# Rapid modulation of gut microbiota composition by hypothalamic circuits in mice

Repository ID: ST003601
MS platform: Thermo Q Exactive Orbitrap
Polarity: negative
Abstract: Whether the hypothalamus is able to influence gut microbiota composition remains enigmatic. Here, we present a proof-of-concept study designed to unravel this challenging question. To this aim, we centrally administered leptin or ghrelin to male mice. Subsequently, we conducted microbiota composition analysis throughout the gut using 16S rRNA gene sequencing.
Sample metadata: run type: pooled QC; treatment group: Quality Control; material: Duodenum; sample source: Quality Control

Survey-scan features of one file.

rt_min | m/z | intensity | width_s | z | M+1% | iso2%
12.97 | 175.073 | 6.1e5 | 16 | - | - | -
12.97 | 159.966 | 3.1e5 | 23 | - | - | -
12.97 | 301.131 | 2.2e5 | 13 | - | - | -
12.97 | 248.922 | 2.1e5 | 32 | - | - | -
12.97 | 66.010 | 1.1e5 | 100 | - | - | -
12.97 | 229.005 | 8.4e4 | 61 | - | - | -
12.97 | 133.010 | 7.6e4 | 49 | - | - | -
12.97 | 233.930 | 6.4e4 | 39 | - | - | -
12.97 | 395.125 | 5.0e4 | 19 | - | - | -
12.97 | 243.171 | 3.7e4 | 20 | - | - | -
12.97 | 82.946 | 3.6e4 | 49 | - | - | -
12.97 | 247.039 | 3.5e4 | 19 | - | - | -
12.97 | 308.099 | 3.3e4 | 29 | - | - | -
12.97 | 69.009 | 2.7e4 | 71 | - | - | -
13.02 | 164.958 | 4.6e5 | 32 | - | - | -
13.02 | 115.005 | 3.5e5 | 94 | - | - | -
13.02 | 192.034 | 1.9e5 | 84 | - | - | -
13.02 | 371.267 | 1.1e5 | 51 | - | - | -
13.02 | 249.942 | 6.1e4 | 39 | - | - | -
13.02 | 189.052 | 6.1e4 | 26 | - | - | -
13.02 | 130.959 | 5.8e4 | 77 | - | - | -
13.02 | 132.948 | 5.7e4 | 26 | - | - | -
13.02 | 91.991 | 5.7e4 | 33 | - | - | -
13.02 | 173.058 | 5.3e4 | 94 | - | - | -
13.02 | 267.953 | 5.0e4 | 55 | - | - | -
13.02 | 63.993 | 4.9e4 | 45 | - | - | -
13.02 | 72.993 | 4.8e4 | 45 | - | - | -
13.02 | 186.935 | 4.6e4 | 42 | - | - | -
13.02 | 139.005 | 4.5e4 | 42 | - | - | -
13.02 | 221.903 | 4.1e4 | 19 | - | - | -
13.02 | 145.015 | 3.9e4 | 16 | - | - | -
13.02 | 169.088 | 3.3e4 | 19 | - | - | -
13.02 | 238.021 | 3.2e4 | 23 | - | - | -
13.02 | 362.876 | 3.0e4 | 26 | - | - | -
13.02 | 267.072 | 2.9e4 | 26 | - | - | -
13.02 | 311.223 | 2.8e4 | 26 | - | - | -
13.08 | 131.047 | 8.9e5 | 16 | - | - | -
13.08 | 158.058 | 5.4e5 | 183 | - | - | -
13.08 | 276.120 | 4.2e5 | 13 | 1 | 12 | -
13.08 | 233.078 | 4.1e5 | 16 | - | - | -
13.08 | 187.943 | 1.6e5 | 55 | - | - | -
13.08 | 146.029 | 1.6e5 | 94 | - | - | -
13.08 | 182.983 | 1.5e5 | 49 | - | - | -
13.08 | 437.252 | 1.3e5 | 16 | - | - | -
13.08 | 306.131 | 1.2e5 | 10 | - | - | -
13.08 | 413.179 | 1.2e5 | 10 | - | - | -
13.08 | 181.948 | 1.2e5 | 26 | - | - | -
13.08 | 333.142 | 1.2e5 | 29 | - | - | -
13.08 | 78.959 | 1.1e5 | 29 | - | - | -
13.08 | 180.068 | 1.1e5 | 48 | - | - | -
13.08 | 259.104 | 1.0e5 | 19 | - | - | -
13.08 | 182.981 | 9.4e4 | 58 | - | - | -
13.08 | 136.864 | 8.7e4 | 36 | - | - | -
13.08 | 259.022 | 8.2e4 | 16 | - | - | -
13.08 | 147.031 | 7.9e4 | 107 | - | - | -
13.08 | 180.932 | 6.2e4 | 26 | - | - | -
13.08 | 190.019 | 5.7e4 | 36 | - | - | -
13.08 | 112.042 | 5.0e4 | 52 | - | - | -
13.08 | 467.302 | 3.8e4 | 97 | - | - | -
13.08 | 156.068 | 3.7e4 | 42 | - | - | -
13.08 | 196.895 | 2.6e4 | 26 | - | - | -
13.13 | 175.026 | 2.4e5 | 36 | - | - | -
13.13 | 363.152 | 1.5e5 | 13 | - | - | -
13.13 | 317.147 | 1.2e5 | 13 | - | - | -
13.13 | 149.048 | 9.6e4 | 87 | - | - | -
13.13 | 232.945 | 8.8e4 | 29 | - | - | -
13.13 | 321.088 | 8.7e4 | 16 | - | - | -
13.13 | 154.929 | 6.5e4 | 26 | - | - | -
13.13 | 284.916 | 4.1e4 | 23 | - | - | -
13.13 | 119.948 | 4.1e4 | 16 | - | - | -
13.13 | 390.870 | 3.2e4 | 19 | - | - | -
13.13 | 157.052 | 3.0e4 | 74 | - | - | -
13.13 | 228.011 | 2.8e4 | 26 | - | - | -
13.13 | 178.978 | 2.4e4 | 26 | - | - | -
13.18 | 268.079 | 2.2e5 | 23 | - | - | -
13.18 | 96.010 | 6.1e4 | 151 | - | - | -
13.18 | 116.930 | 5.6e4 | 71 | - | - | -
13.18 | 217.992 | 5.4e4 | 19 | - | - | -
13.18 | 159.973 | 4.5e4 | 16 | - | - | -
13.18 | 217.120 | 3.4e4 | 87 | - | - | -
13.18 | 153.032 | 2.9e4 | 19 | - | - | -
13.24 | 146.967 | 8.7e5 | 22 | - | - | -
13.24 | 246.109 | 6.2e5 | 13 | - | - | -
13.24 | 68.996 | 3.3e5 | 16 | - | - | -
13.24 | 202.084 | 2.8e5 | 16 | - | - | -
13.24 | 309.105 | 2.5e5 | 10 | - | - | -
13.24 | 434.189 | 4.4e4 | 19 | - | - | -
13.29 | 330.142 | 4.6e5 | 13 | - | - | -
13.29 | 188.069 | 4.4e5 | 13 | - | - | -
13.29 | 86.000 | 3.0e5 | 97 | - | - | -
13.29 | 129.977 | 2.0e5 | 22 | - | - | -
13.29 | 317.110 | 1.3e5 | 19 | - | - | -
13.29 | 88.005 | 5.4e4 | 36 | - | - | -
13.29 | 373.209 | 5.4e4 | 16 | - | - | -
13.29 | 374.168 | 4.6e4 | 19 | - | - | -
13.29 | 118.006 | 4.1e4 | 71 | - | - | -
13.29 | 162.840 | 3.8e4 | 16 | - | - | -
13.29 | 140.048 | 3.7e4 | 42 | - | - | -
13.34 | 228.999 | 2.1e5 | 19 | - | - | -
13.34 | 538.298 | 1.9e5 | 10 | - | - | -
